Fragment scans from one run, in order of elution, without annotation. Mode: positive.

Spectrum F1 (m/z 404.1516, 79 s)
404.1506:100 369.2017:11 240.0841:10 257.9862:6 180.0150:5

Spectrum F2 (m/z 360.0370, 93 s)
360.0372:100 257.0888:16 116.1067:5

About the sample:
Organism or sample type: Alternaria
Instrument: Q Exactive
Study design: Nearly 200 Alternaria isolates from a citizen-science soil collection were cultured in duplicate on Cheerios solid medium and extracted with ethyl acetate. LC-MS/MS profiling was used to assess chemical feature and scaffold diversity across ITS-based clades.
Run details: time: 3 weeks; material: fungal culture extract; extract: ethyl acetate; method: C18 reverse phase, positive ESI, Q Exactive
Study: Chemical and Genetic Fungal Diversity
Accession: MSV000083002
